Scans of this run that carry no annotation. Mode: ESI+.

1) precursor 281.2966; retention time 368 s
Mass           rel_int [%]
=============================
120.077        7
149.020        9
167.189        3
169.156        8
279.240        8
281.296        100

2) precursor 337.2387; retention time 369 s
Mass           rel_int [%]
=============================
113.088        55
143.166        19
154.950        54
163.102        67
168.087        51
221.132        43
239.097        44
277.093        69
331.117        100
335.156        46
335.216        44

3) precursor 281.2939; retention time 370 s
Mass           rel_int [%]
=============================
150.188        7
169.158        9
277.129        8
281.297        100

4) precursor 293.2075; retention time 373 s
Mass           rel_int [%]
=============================
161.091        14
181.075        5
181.867        5
291.229        34
293.207        100

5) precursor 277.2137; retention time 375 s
Mass           rel_int [%]
=============================
161.080        11
210.860        14
219.114        10
235.070        12
240.221        22
259.099        12
277.214        100

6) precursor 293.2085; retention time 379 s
Mass           rel_int [%]
=============================
179.179        8
215.140        9
233.120        11
235.107        10
249.169        7
249.206        13
250.115        12
258.126        10
274.207        9
276.225        9
276.255        7
291.114        12
291.188        8
293.207        100

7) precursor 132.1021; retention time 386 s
Mass           rel_int [%]
=============================
86.098         17
121.970        17
132.100        100

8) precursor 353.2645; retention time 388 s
Mass           rel_int [%]
=============================
88.030         3
182.069        10
207.105        10
231.123        10
261.220        8
271.152        12
284.125        9
297.247        7
315.170        13
331.324        9
351.191        16
351.238        7
353.262        100

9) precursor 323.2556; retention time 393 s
Mass           rel_int [%]
=============================
178.086        47
243.891        65
265.255        38
308.066        51
321.248        100

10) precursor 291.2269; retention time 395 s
Mass           rel_int [%]
=============================
88.041         14
240.044        12
250.163        10
289.072        8
291.224        100

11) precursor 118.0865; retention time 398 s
Mass           rel_int [%]
=============================
94.938         22
118.083        100

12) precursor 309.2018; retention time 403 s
Mass           rel_int [%]
=============================
98.916         37
130.009        100
142.890        68
145.100        92
193.147        71
237.107        97
245.031        68
251.036        56
261.228        78
278.250        68
286.820        49
292.832        77
293.175        59
293.248        88

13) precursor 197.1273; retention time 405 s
Mass           rel_int [%]
=============================
80.947         11
91.046         6
156.988        8
169.125        8
170.138        6
174.971        7
180.098        6
180.149        6
195.108        7
197.124        100

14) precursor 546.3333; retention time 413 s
Mass           rel_int [%]
=============================
263.047        60
264.048        19
319.105        25
320.122        17
355.330        11
375.114        20
375.172        92
376.147        11
376.182        14
431.223        19
487.236        20
487.300        100
488.296        35
489.301        40

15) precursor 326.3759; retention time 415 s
Mass           rel_int [%]
=============================
92.055         38
133.090        96
263.865        40
267.252        68
267.273        81
285.281        100
303.285        79
307.250        60
313.138        40

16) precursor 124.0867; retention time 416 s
Mass           rel_int [%]
=============================
123.063        19
124.089        100

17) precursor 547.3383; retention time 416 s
Mass           rel_int [%]
=============================
120.062        14
192.180        18
235.129        16
263.046        30
319.090        20
319.118        20
375.152        20
375.178        16
376.150        24
431.232        20
487.257        16
487.297        100
488.310        26
509.285        19

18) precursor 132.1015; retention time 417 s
Mass           rel_int [%]
=============================
86.083         13
86.097         34
86.863         3
121.967        24
132.100        100

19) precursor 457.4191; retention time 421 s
Mass           rel_int [%]
=============================
95.084         16
137.115        13
157.093        19
211.201        100
211.958        7
212.213        53
227.203        18
229.218        51
231.070        23
233.171        5
270.227        18
405.275        15
427.311        23
455.251        15

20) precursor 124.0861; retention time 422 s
Mass           rel_int [%]
=============================
113.963        12
115.962        14
124.089        100

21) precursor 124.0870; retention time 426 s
Mass           rel_int [%]
=============================
114.949        15
124.088        100

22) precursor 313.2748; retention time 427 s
Mass           rel_int [%]
=============================
85.102         18
154.168        8
257.249        19
271.065        12
273.104        10
305.000        6
313.275        100

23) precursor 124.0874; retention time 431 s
Mass           rel_int [%]
=============================
115.963        14
124.086        100

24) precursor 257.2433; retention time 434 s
Mass           rel_int [%]
=============================
103.074        42
192.001        100
197.138        12
208.021        85

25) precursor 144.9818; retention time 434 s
Mass           rel_int [%]
=============================
118.945        10
121.966        100
123.958        13
144.979        59

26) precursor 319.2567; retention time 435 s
Mass           rel_int [%]
=============================
213.116        12
215.031        10
319.257        100

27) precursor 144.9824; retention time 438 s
Mass           rel_int [%]
=============================
85.042         12
121.967        100
123.961        9
131.944        9
131.969        11
144.985        84

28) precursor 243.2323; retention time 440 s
Mass           rel_int [%]
=============================
89.055         18
121.097        15
125.093        34
207.207        30
220.042        20
243.235        100

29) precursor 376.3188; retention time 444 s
Mass           rel_int [%]
=============================
181.086        72
195.973        63
214.141        75
258.826        68
274.122        100
317.207        51
337.959        95
373.743        54

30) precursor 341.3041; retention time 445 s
Mass           rel_int [%]
=============================
86.099         16
97.099         29
98.106         18
109.101        12
123.122        29
139.150        14
165.164        16
168.177        17
175.153        13
200.210        16
305.248        16
306.290        16
323.300        25
341.303        100

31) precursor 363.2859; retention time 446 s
Mass           rel_int [%]
=============================
80.938         9
201.118        12
248.019        10
275.246        8
305.204        11
324.046        8
363.287        100

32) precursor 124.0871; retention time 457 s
Mass           rel_int [%]
=============================
115.958        5
124.085        100

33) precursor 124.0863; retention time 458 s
Mass           rel_int [%]
=============================
115.965        9
124.087        100

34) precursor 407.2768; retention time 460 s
Mass           rel_int [%]
=============================
236.151        6
250.183        16
257.242        10
265.022        7
265.212        9
303.274        3
317.165        9
405.328        18
407.274        100

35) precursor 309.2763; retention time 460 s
Mass           rel_int [%]
=============================
147.113        26
266.184        19
270.278        100
271.282        20
291.257        13
307.202        17

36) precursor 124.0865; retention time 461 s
Mass           rel_int [%]
=============================
123.079        11
123.918        11
123.942        7
123.966        15
124.043        7
124.057        17
124.087        100

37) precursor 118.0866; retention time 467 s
Mass           rel_int [%]
=============================
118.085        100

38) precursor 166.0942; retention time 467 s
Mass           rel_int [%]
=============================
80.937         14
120.083        20
139.050        5
148.085        15
166.097        100

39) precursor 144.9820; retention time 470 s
Mass           rel_int [%]
=============================
103.947        6
121.966        100
123.924        5
123.962        4
131.963        10
144.981        98

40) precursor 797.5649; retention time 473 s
Mass           rel_int [%]
=============================
176.067        24
265.075        18
381.295        16
397.761        22
437.188        22
438.273        17
439.248        100
440.266        29
441.241        25
441.300        21
497.222        20
524.236        27
795.481        18
795.652        16

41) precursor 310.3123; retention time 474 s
Mass           rel_int [%]
=============================
159.111        25
239.147        23
270.271        26
270.735        5
275.260        14
308.190        22
310.316        100

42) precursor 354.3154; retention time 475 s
Mass           rel_int [%]
=============================
89.043         22
99.063         32
117.073        22
121.059        18
225.255        18
230.140        41
331.234        19
331.303        40
332.303        31
332.957        11
336.299        15
349.319        31
352.265        14
354.311        100

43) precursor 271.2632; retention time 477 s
Mass           rel_int [%]
=============================
89.053         4
97.102         15
103.074        3
117.092        3
121.104        4
141.158        5
159.144        3
163.152        4
173.156        3
205.184        3
233.022        5
235.202        3
254.235        1
271.259        100

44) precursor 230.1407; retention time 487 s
Mass           rel_int [%]
=============================
84.046         16
106.034        15
181.076        15
203.056        10
230.138        100

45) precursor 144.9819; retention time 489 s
Mass           rel_int [%]
=============================
103.952        12
105.951        4
121.966        100
123.967        5
131.949        4
144.980        87

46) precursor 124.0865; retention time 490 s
Mass           rel_int [%]
=============================
123.092        2
123.963        11
124.035        10
124.086        100

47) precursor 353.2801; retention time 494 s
Mass           rel_int [%]
=============================
182.089        87
227.138        87
278.003        75
291.188        91
293.097        79
313.294        74
332.310        83
345.315        79
349.292        51
351.219        100
351.251        64

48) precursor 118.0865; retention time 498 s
Mass           rel_int [%]
=============================
89.906         9
118.087        100

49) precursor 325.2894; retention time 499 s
Mass           rel_int [%]
=============================
115.058        11
123.111        7
265.133        6
267.108        6
267.268        14
268.272        6
269.006        6
270.174        3
285.264        28
286.282        7
297.261        4
308.014        4
325.292        100

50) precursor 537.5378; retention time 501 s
Mass           rel_int [%]
=============================
177.081        10
198.867        14
258.814        10
278.825        11
282.247        39
282.277        98
283.281        17
299.316        26
302.802        13
327.092        10
329.941        17
418.927        10
520.472        10
537.542        100

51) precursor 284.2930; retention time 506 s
Mass           rel_int [%]
=============================
213.873        11
282.283        10
284.289        100

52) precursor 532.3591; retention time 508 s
Mass           rel_int [%]
=============================
249.022        16
249.069        60
250.065        30
263.922        22
305.128        90
306.135        24
361.188        100
362.191        17
363.191        18
417.249        73
469.235        21
473.320        60
474.289        20
474.322        43

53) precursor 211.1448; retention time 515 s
Mass           rel_int [%]
=============================
138.127        14
211.142        100

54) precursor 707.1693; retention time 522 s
Mass           rel_int [%]
=============================
87.046         24
175.127        18
225.052        15
301.084        13
339.098        14
357.069        18
361.028        15
371.107        22
373.051        14
373.099        37
465.134        16
523.364        14
539.958        15
707.164        100

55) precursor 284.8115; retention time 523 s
Mass           rel_int [%]
=============================
108.089        82
111.042        53
184.890        54
226.065        59
243.125        53
283.102        100
283.282        70

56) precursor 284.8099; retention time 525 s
Mass           rel_int [%]
=============================
101.059        55
116.030        41
179.104        38
267.173        100
268.122        73
283.179        38

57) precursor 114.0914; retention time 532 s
Mass           rel_int [%]
=============================
114.055        11
114.073        35
114.090        100

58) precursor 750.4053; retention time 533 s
Mass           rel_int [%]
=============================
431.095        4
487.182        4
677.319        4
693.296        6
693.351        10
694.355        10
695.342        6
709.141        4
709.378        100
710.370        32
711.378        43
712.338        8
712.379        31
713.370        4

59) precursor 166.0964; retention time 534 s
Mass           rel_int [%]
=============================
120.087        24
124.087        18
125.074        16
166.093        100

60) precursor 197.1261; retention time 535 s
Mass           rel_int [%]
=============================
169.136        22
197.123        100

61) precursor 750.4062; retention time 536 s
Mass           rel_int [%]
=============================
139.046        4
331.144        5
471.154        4
631.421        6
693.257        4
693.351        11
694.323        5
694.380        5
695.361        4
709.381        100
710.384        42
711.381        44
712.387        16
713.391        5

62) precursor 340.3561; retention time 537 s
Mass           rel_int [%]
=============================
98.933         22
125.129        84
181.143        53
205.121        45
224.879        21
249.012        54
283.263        31
322.330        54
338.341        100

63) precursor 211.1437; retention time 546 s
Mass           rel_int [%]
=============================
184.153        15
193.137        14
209.021        10
211.141        100

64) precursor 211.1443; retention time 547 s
Mass           rel_int [%]
=============================
86.096         22
211.141        100

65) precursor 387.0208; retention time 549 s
Mass           rel_int [%]
=============================
121.054        27
184.886        23
190.902        100
191.899        22
197.081        32
328.306        24
329.144        27
339.348        26
341.206        29
347.022        28
384.377        39
385.221        30
385.257        24
385.351        30

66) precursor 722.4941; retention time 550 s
Mass           rel_int [%]
=============================
327.071        28
383.141        31
439.201        33
440.208        17
495.263        34
496.270        19
551.313        41
552.339        15
607.385        32
608.393        22
663.448        100
664.403        20
664.450        35
685.434        17

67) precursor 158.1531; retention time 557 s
Mass           rel_int [%]
=============================
116.972        12
158.152        100

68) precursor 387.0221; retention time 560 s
Mass           rel_int [%]
=============================
141.057        50
190.898        100
212.154        53
216.130        54
218.092        41
219.120        53
223.065        36
285.062        49
320.392        16
341.205        20
342.198        53
385.249        80
385.299        66

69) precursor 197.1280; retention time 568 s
Mass           rel_int [%]
=============================
196.088        17
197.126        100

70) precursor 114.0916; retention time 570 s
Mass           rel_int [%]
=============================
113.086        7
114.075        24
114.093        100

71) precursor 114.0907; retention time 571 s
Mass           rel_int [%]
=============================
114.088        100

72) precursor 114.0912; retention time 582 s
Mass           rel_int [%]
=============================
102.958        24
114.091        100

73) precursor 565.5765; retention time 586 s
Mass           rel_int [%]
=============================
179.060        9
195.073        12
281.294        19
282.278        100
309.267        9
309.332        26
310.259        9
310.316        73
311.317        24
327.337        15
381.165        11
547.559        9
563.369        10
565.570        69

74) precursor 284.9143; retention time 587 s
Mass           rel_int [%]
=============================
154.076        19
170.096        16
220.876        35
230.863        23
235.903        19
251.917        18
259.283        21
261.897        100
262.886        18
263.891        28
279.899        29
279.919        22
283.147        25
283.268        17

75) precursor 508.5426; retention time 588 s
Mass           rel_int [%]
=============================
83.085         3
154.083        3
172.167        4
253.256        3
256.252        3
256.269        4
271.037        5
281.296        4
282.273        4
293.106        3
309.320        3
465.358        4
506.547        3
508.545        100

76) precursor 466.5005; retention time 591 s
Mass           rel_int [%]
=============================
102.100        9
195.107        8
237.101        5
242.251        5
282.319        8
283.137        9
295.107        4
295.163        3
300.086        6
307.104        5
325.159        9
327.052        5
400.987        5
466.498        100

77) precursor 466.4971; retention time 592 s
Mass           rel_int [%]
=============================
128.878        11
209.082        11
229.109        17
235.068        13
243.256        17
265.080        11
301.009        11
301.068        12
309.165        9
359.018        8
372.825        11
419.083        10
422.180        9
466.491        100

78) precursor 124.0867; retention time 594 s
Mass           rel_int [%]
=============================
123.089        11
123.967        4
124.044        3
124.087        100

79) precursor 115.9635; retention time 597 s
Mass           rel_int [%]
=============================
92.952         9
115.964        100

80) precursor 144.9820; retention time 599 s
Mass           rel_int [%]
=============================
84.958         7
115.970        8
115.995        8
116.971        19
118.967        7
120.968        6
121.966        100
122.020        10
124.079        5
126.973        6
132.920        6
132.967        17
133.975        6
144.980        79

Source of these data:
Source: Staphylococcus epidermidis
Mass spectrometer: maXis
Preparation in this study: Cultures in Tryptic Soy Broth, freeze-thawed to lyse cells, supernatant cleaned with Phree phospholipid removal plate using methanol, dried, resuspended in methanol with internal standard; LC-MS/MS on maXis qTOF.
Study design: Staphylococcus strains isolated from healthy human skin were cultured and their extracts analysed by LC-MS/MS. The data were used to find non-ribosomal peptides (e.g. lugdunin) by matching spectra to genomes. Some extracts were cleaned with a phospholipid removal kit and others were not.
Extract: methanol
Setting: healthy human skin isolate
Material: bacterial culture supernatant extract
Medium: Tryptic Soy Broth
Title: Staphylococcus healthy skin isolates
MassIVE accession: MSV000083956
